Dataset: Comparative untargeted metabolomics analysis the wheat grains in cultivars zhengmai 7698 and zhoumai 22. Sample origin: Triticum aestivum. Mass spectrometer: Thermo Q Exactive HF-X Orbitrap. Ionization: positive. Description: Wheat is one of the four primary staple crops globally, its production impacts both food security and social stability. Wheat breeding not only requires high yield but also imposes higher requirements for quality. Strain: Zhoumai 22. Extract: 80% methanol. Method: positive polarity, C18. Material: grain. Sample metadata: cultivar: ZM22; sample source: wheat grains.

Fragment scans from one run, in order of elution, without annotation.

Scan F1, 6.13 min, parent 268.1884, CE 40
- MAIN PEAKS (> 15 %): 236.1620,268.1883
- OTHER PEAKS (≤ 15 %): 237.1656,136.0613

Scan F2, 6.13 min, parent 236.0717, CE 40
- MAIN PEAKS (> 15 %): 236.0725,215.1337,215.1072
- OTHER PEAKS (≤ 15 %): 86.0967,223.0641

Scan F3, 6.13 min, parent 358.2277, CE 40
- MAIN PEAKS (> 15 %): 358.2274,342.1969
- OTHER PEAKS (≤ 15 %): 343.2027,214.2502,237.1387,342.2408,314.1769,201.0958,251.1542,72.0794,175.0802,147.0849,346.1675,344.2073,145.0690,222.1191,300.9476,271.1718,70.0639,313.1716

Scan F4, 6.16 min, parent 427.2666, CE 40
- MAIN PEAKS (> 15 %): 427.2675
- OTHER PEAKS (≤ 15 %): 395.2405,409.2659,70.0658,64.9781

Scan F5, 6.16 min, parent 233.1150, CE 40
- MAIN PEAKS (> 15 %): 233.1155,105.0701,174.0788
- OTHER PEAKS (≤ 15 %): 131.0859,119.0859,173.1328,145.1011,95.0859,91.0546,81.0704,93.0702,95.0496,79.0547,107.0857,146.0815,159.1172,175.1122,215.1440,67.0548,133.1008,121.1014,135.0807,215.1802,187.1489,109.0649,147.1169,117.0700,121.0653,70.0659,116.0710,177.1284,135.1166,159.0808,173.0959,69.0706,145.0645

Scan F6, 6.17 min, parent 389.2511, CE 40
- MAIN PEAKS (> 15 %): 389.2507
- OTHER PEAKS (≤ 15 %): 371.2898,70.0658,353.2812,81.0704,95.0857,107.0858,67.0550

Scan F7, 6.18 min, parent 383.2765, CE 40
- MAIN PEAKS (> 15 %): 383.2765
- OTHER PEAKS (≤ 15 %): 295.2241,323.2559,300.9445,300.9880

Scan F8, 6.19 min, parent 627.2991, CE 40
- MAIN PEAKS (> 15 %): 627.2953,214.2213,289.0529,583.3090
- OTHER PEAKS (≤ 15 %): 361.2357,379.2462,245.0631,609.2824,300.9464,203.0525,81.0703,256.8000,541.2921,281.8895,618.5330,85.9830,66.0852

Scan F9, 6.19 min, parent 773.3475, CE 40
- MAIN PEAKS (> 15 %): 773.3555,216.1628,507.2908,729.3634
- OTHER PEAKS (≤ 15 %): 216.1366,300.9392,300.9756,363.2527,245.0637,525.2976,289.0535,345.2396,200.0996,683.4649,310.1215,81.0698,194.2452,175.0328,275.8188,84.8821

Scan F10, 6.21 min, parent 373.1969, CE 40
- MAIN PEAKS (> 15 %): 373.1961,357.2153
- OTHER PEAKS (≤ 15 %): 70.0658,355.2381,358.2218,62.9825,217.0811,300.9672,257.1124,355.1870,356.2148,79.0548,269.1533,93.0703,81.0704,105.0701,252.1588,313.1768,329.1959,72.0815,308.2581,88.0762,121.1008,67.0550,107.0857,64.9781,359.0278,95.0858,241.1587,57.0706,355.2885,133.1014,303.1195,275.1237,109.1016,119.0855

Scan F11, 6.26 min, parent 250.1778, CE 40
- MAIN PEAKS (> 15 %): 250.1775
- OTHER PEAKS (≤ 15 %): 95.0860

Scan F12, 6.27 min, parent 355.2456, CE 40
- MAIN PEAKS (> 15 %): 355.2452
- OTHER PEAKS (≤ 15 %): 109.0652,216.0493,81.0705,337.2327,95.0860,69.0704,121.1012,93.0701,73.0473,319.2234,70.0656,95.0495,79.0547,91.0574,109.1011

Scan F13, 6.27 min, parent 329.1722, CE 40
- MAIN PEAKS (> 15 %): 329.1725
- OTHER PEAKS (≤ 15 %): 297.0460,315.0847,84.9603,251.0965,300.9546,81.0702,93.0702,95.0859,297.1014,311.1624,283.0306,56.9656,121.1010,269.1064,105.0701,298.0438,109.0649,79.0554,55.0550,62.9823,181.0508

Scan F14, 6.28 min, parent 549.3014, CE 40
- MAIN PEAKS (> 15 %): 549.2968,147.0028,103.0133
- OTHER PEAKS (≤ 15 %): 214.9588,405.2581,62.9825,467.2981,64.9781,104.9921,345.2354,259.1638,184.0726,365.2635,357.2354,145.0230,343.2212,61.0348,104.1068,61.0310,425.2832,133.0234,300.9833,517.3052,300.9438,58.9610,305.2071,124.9995,88.9976,385.2167,86.0969,117.0296,387.0717,70.0651,118.9099,516.2441,86.1027

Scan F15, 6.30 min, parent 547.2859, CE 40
- MAIN PEAKS (> 15 %): 547.2792,147.0030,103.0134,465.2823
- OTHER PEAKS (≤ 15 %): 403.2433,259.1648,363.2508,62.9824,64.9781,217.1611,423.2726,221.1514,343.2178,381.2557,104.9920,145.0228,355.2188,277.1733,133.0227,117.0285,487.2596,184.0729,300.9680,529.2739,345.2383,104.1066,275.1566,293.2075,423.3233,72.0810,88.9978,148.0052,242.8755,67.0546,132.0794,78.9451

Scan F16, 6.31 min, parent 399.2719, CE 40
- MAIN PEAKS (> 15 %): 399.2667
- OTHER PEAKS (≤ 15 %): 381.2576,381.3116,367.1780,72.0815,70.0658

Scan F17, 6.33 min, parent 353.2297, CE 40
- MAIN PEAKS (> 15 %): 353.2294
- OTHER PEAKS (≤ 15 %): 300.9603

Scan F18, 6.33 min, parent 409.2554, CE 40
- MAIN PEAKS (> 15 %): 377.2290

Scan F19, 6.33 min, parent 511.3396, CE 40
- MAIN PEAKS (> 15 %): 511.3340
- OTHER PEAKS (≤ 15 %): 375.2119,64.9781,267.0965,300.9737,493.2865,479.2632,58.9613,63.0252,300.9393,339.1437,53.0328

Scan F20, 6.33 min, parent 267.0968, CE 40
- MAIN PEAKS (> 15 %): 267.0966
- OTHER PEAKS (≤ 15 %): 215.0141,107.0497,235.1305,136.0617

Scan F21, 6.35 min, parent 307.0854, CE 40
- MAIN PEAKS (> 15 %): 279.0904,297.1010
- OTHER PEAKS (≤ 15 %): 95.0519,111.0830,261.0796,293.1062,81.0727,95.0882,307.0854,109.1038,225.0802,69.0725,93.0726,280.0937,181.9886,207.0691,109.0673,107.0882,214.7718,298.1039,289.1782,289.2525,123.1193,56.9637,56.9674,121.1036,69.0678,302.1071,119.0880,163.9786,55.0534,95.0441,67.0569,135.1194,83.0883,275.1619

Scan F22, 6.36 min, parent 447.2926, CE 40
- MAIN PEAKS (> 15 %): 447.2925
- OTHER PEAKS (≤ 15 %): 416.2411,64.9782,415.2483,397.2481,137.0462,105.0698,81.0703,433.2227,72.0813,300.9480,300.9813

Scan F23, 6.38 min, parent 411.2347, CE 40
- MAIN PEAKS (> 15 %): 411.1677
- OTHER PEAKS (≤ 15 %): 411.2265,411.2701,411.3613,411.0374

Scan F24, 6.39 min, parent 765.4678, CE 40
- MAIN PEAKS (> 15 %): 379.2940,300.9771,361.2854,458.2330,300.9191,709.1682

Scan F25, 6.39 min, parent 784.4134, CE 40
- MAIN PEAKS (> 15 %): 398.2414,300.9713,461.2075,184.0738,709.8327,124.9369
- OTHER PEAKS (≤ 15 %): 399.2465,766.7745,125.0001,471.2101,243.9294,249.9822,165.2079,61.8845,90.9043

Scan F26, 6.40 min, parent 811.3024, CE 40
- MAIN PEAKS (> 15 %): 300.9568,425.1357,143.0014,98.9756,443.1391,709.8377,680.7256,262.3257
- OTHER PEAKS (≤ 15 %): 147.9707,294.7395,173.1656,60.0153

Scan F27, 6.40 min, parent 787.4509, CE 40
- MAIN PEAKS (> 15 %): 409.1628,300.9619,401.2775,184.0736,124.9383,274.7310,160.1680,401.4623,130.0273,168.1286

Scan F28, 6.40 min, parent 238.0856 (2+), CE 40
- MAIN PEAKS (> 15 %): 121.0651,162.0442,93.0704,153.0388,213.0681,225.0435,217.5257,216.6130,222.0723,221.6039,221.1549,224.0645,56.9657,110.9759,217.1151,217.4865,221.5823,105.0706
- OTHER PEAKS (≤ 15 %): 98.9756,191.0546,300.9431,84.9599,300.9801,114.3807,207.6078,227.0231,261.9351,231.0780,343.9438,316.2230

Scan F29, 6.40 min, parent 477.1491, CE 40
- MAIN PEAKS (> 15 %): 409.1620
- OTHER PEAKS (≤ 15 %): 410.1653,214.8779,477.1420,445.2816,214.9020,213.8988

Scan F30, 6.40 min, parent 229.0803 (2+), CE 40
- MAIN PEAKS (> 15 %): 121.0649,162.0438,153.0385,93.0704,98.9757,56.9655,140.0306,213.0673,110.9757
- OTHER PEAKS (≤ 15 %): 158.9966,169.0517,105.0702,128.9860,107.0256,173.0125,140.9859,162.5455,57.0343,155.0014,171.0490,191.0541,122.0684,173.5519,149.0354,153.5402,143.0016,222.0725,84.9602,116.9862,147.0385,203.0230,214.5572,98.0204,237.0436,91.0547,131.0253

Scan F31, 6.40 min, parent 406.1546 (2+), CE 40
- MAIN PEAKS (> 15 %): 286.0962,105.0702,226.0675,346.1248,166.0388,286.5978,144.0257,346.6265
- OTHER PEAKS (≤ 15 %): 98.9758,185.0123,124.9911,143.0016,226.5693,106.0736,121.0651,203.0230,122.0126,110.9756,119.0855,257.0331,56.9655,162.0439,69.0341,166.5406,147.0804,140.9862,175.0441,102.0154,300.9495,155.0015,131.0177,213.0676,158.9966,204.0541,497.1500,153.0308

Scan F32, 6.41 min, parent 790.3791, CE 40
- MAIN PEAKS (> 15 %): 215.0546,215.0804,105.0704,300.9799
- OTHER PEAKS (≤ 15 %): 166.8591

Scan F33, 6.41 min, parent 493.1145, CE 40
- MAIN PEAKS (> 15 %): 493.1143,192.9787
- OTHER PEAKS (≤ 15 %): 349.1415,166.9629,210.9892,143.0017,98.9758,146.9730,213.8104,124.9915,124.9525,229.0160,164.9842,213.7718,247.0264,373.0561,184.9741,56.9655,64.9780,90.9771,288.9220,161.0126,105.0704,225.0050,313.0367,185.0126,206.9945,116.9855,300.9876,220.9357,391.1558,213.8484,300.9472

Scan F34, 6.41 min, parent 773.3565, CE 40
- MAIN PEAKS (> 15 %): 398.2407
- OTHER PEAKS (≤ 15 %): 215.2675,773.3511,507.2906,299.1093,300.9779

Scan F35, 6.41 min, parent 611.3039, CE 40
- MAIN PEAKS (> 15 %): 611.3013,289.0527
- OTHER PEAKS (≤ 15 %): 567.3125,363.2502,245.0631,345.2388,218.0610,218.0351,67.9200,203.0527,300.9482,67.9235,106.9704,338.8650,151.1325,254.1958,146.9302

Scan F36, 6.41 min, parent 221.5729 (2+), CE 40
- MAIN PEAKS (> 15 %): 58.0659,90.9772
- OTHER PEAKS (≤ 15 %): 215.8933,93.0703,121.0651,160.0757,107.0861,119.0498,148.0760,161.1329,105.0699,121.1012,95.0858,177.0490,203.1435,138.0916,133.1010,74.0606,81.0704,119.0854,109.1010,79.0546,175.1488,300.9817,146.0606,59.0690,67.0548,147.1172

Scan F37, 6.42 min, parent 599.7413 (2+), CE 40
- MAIN PEAKS (> 15 %): 95.0859,105.0704,93.0704,286.0963,109.1016,346.1248,263.2381,91.0548,300.9652,107.0861,406.1556,221.6125,346.6275,221.5915,121.1013,133.1016,166.0390,567.3680
- OTHER PEAKS (≤ 15 %): 226.0672,83.0860,97.1016,123.1169,286.6002,135.1171,230.2364,406.6537,581.3525,540.8896,98.9758,622.7283,97.0647,121.0654,197.9720,119.0863,490.2433,96.8748

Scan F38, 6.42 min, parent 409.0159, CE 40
- MAIN PEAKS (> 15 %): 217.9857

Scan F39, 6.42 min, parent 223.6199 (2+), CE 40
- MAIN PEAKS (> 15 %): 216.6124,207.6071,217.1140,223.6204
- OTHER PEAKS (≤ 15 %): 348.1599,208.1086,226.0441,57.0690,228.1206,227.0223,57.0726,95.0839,149.0236,330.1506,133.0992,196.5959,214.5275,214.5071,209.0115,187.5916

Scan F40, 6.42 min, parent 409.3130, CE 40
- MAIN PEAKS (> 15 %): 218.0545,289.1059
